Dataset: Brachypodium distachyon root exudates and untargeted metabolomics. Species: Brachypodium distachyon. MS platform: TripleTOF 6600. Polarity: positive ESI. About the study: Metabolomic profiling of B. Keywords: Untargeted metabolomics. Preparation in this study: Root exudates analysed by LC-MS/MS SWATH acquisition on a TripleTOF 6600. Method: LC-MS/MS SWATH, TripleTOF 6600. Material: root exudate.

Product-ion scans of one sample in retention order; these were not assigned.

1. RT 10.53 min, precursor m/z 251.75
big peaks, over 30%: 119.9163 134.9446 153.8913 155.8909 168.9144 170.9139 172.9117 196.0619 218.0294 234.0081. mid-size peaks, 5 to 30%: 70.0273 78.0128 86.0956 88.0388 90.9016 92.9017 100.0747 104.9278 110.0225 113.1049 114.0892 120.9226 121.9108 122.9166 132.0988 136.9336 140.9409 141.1011 142.9384 157.8880 166.0840 167.9175 174.0041 174.9088 219.0296 220.0280.

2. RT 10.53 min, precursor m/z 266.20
big peaks, over 30%: 101.9487 117.0204 118.9229 133.9461 134.9414 179.9613 180.9814 196.0622 196.9755. mid-size peaks, 5 to 30%: 61.0105 70.0642 72.0789 79.0204 86.0955 100.0747 100.9125 101.9969 116.0688 118.0208 118.9451 119.0166 129.1021 132.0809 132.0999 136.0620 136.9315 136.9534 152.0531 165.9566 181.9509 181.9824 182.9789 195.9449 211.1423 249.9735 251.9787.

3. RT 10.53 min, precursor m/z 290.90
big peaks, over 30%: 86.0956 116.0693 136.0723 218.0344 223.1057. mid-size peaks, 5 to 30%: 70.0643 74.0594 87.0540 91.0539 110.0224 113.0688 115.0500 118.9165 119.0477 127.0482 131.0801 132.0995 133.9462 135.9461 136.9184 136.9646 138.9139 138.9622 143.1153 144.0760 151.9416 152.0544 153.9355 172.0701 187.1059 189.1202 196.0618 214.9789 227.1008 240.1310 269.1089.

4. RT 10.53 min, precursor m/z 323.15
big peaks, over 30%: 70.0647 116.0694 163.9841 183.1466 196.0615 213.1209. mid-size peaks, 5 to 30%: 72.0797 86.0958 100.0752 101.9486 130.0629 132.0795 135.0278 136.0602 148.9605 152.0543 152.9429 154.9386 159.0894 164.9851 165.9810 170.0576 170.9148 172.9110 179.9612 187.0252 187.1048 201.1212 211.1419 214.1242 218.0307 234.0077 241.9972 249.9810 251.9798 296.0438.

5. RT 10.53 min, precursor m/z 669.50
big peaks, over 30%: 196.0620 234.0153. mid-size peaks, 5 to 30%: 86.0962 112.0496 116.0693 136.0651 144.0652 152.0550 182.0780 189.0869 197.0648 198.0618 217.0802 218.0393 229.1505 279.1303 286.1372 294.1406 296.0429 303.1619 326.2017 356.1880 361.1683 374.1974 391.1149 398.1499 413.0862 414.0854 415.0832 429.0628 445.0292 447.0323 462.0935 498.2153 529.2643 613.1418.

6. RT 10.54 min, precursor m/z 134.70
big peaks, over 30%: 50.9717 58.9878 62.9896 74.9780 82.9906. mid-size peaks, 5 to 30%: 55.9348 56.9642 57.9339 59.9850 61.0103 62.0175 64.9852 72.9357 73.9740 75.9799 78.0124 81.9895 83.9918 84.9590 85.9602 86.9567 94.0276 101.9957 102.9670 103.9690 103.9932 104.9650 116.9075 119.0337. small peaks, up to 5%: 51.9742 63.9951 72.9889 74.9367 87.9600 90.0042 102.9998.

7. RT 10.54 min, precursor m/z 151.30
big peaks, over 30%: 72.9369. mid-size peaks, 5 to 30%: 55.9335 57.9340 59.9295 61.0097 61.9264 62.9888 71.9295 74.9336 84.0440 87.9053 100.9113 102.9280 110.0316 116.9062 117.9143 119.9153 132.9391 135.0285 137.9447. small peaks, up to 5%: 56.0493 56.9419 62.0166 70.9409 78.0119 102.9677 103.9387 108.0300 118.9087 120.9212 121.9139 122.9187 124.9167 130.9480 135.9270 139.9388.

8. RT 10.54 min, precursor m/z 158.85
big peaks, over 30%: 63.9975 79.0208. mid-size peaks, 5 to 30%: 58.0657 61.0096 119.9160. small peaks, up to 5%: 56.9647 57.9340 62.0181 62.9892 65.9923 80.0236 81.0148 100.0753 120.9234 135.9470.

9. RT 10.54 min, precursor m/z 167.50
big peaks, over 30%: 57.9345 103.0528 120.0795. mid-size peaks, 5 to 30%: 59.9293 72.9370 77.0372 90.0050 90.9020 91.0532 119.9166 120.9245 122.9186 135.9458 153.8912. small peaks, up to 5%: 61.9271 62.0185 62.9280 62.9889 70.0644 79.0207 79.0543 81.9895 82.9918 84.9575 93.0694 104.0544 105.9005 116.9071 121.0823 121.9129 125.9168 134.9550 137.9416 148.9297 150.9268 163.9515.

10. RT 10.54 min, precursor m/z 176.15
big peaks, over 30%: 101.0025 133.0526 134.9538 161.0446. mid-size peaks, 5 to 30%: 55.9340 56.9410 72.9365 79.0208 101.9195 102.9280 104.0497 130.0636 131.0637 132.0440 132.9384 134.0558 144.0413 162.0500. small peaks, up to 5%: 57.9336 58.9868 59.9301 61.0096 62.9900 70.0639 79.0421 101.9484 101.9973 116.0478 118.9219 119.9157 119.9300 120.9238 125.9156 132.9574 135.9510 158.0544.

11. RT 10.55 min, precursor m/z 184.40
big peaks, over 30%: 174.0052. mid-size peaks, 5 to 30%: 56.0501 70.0648 79.0206 84.9585 91.0542 100.9896 101.9947 102.9137 102.9685 103.9405 108.0300 118.9999 130.9515 175.0056 176.0016 179.0027 181.9511. small peaks, up to 5%: 57.9346 59.9302 61.0092 63.9964 95.0454 100.0737 102.9977 104.9274 104.9455 117.0189 119.0467 123.0405 131.9517 134.9535 135.9483 136.0727 144.9682 145.9719.

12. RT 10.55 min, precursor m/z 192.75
big peaks, over 30%: 100.0749 114.0901. mid-size peaks, 5 to 30%: 56.0491 61.0099 70.0645 72.9360 79.0209 87.0668 108.0109 118.9234 119.9161 152.0352 174.0034 175.0048 176.0025 189.9821. small peaks, up to 5%: 56.9650 57.0570 72.0808 84.0811 86.0595 86.0962 100.9128 101.0778 134.0253 146.9389.
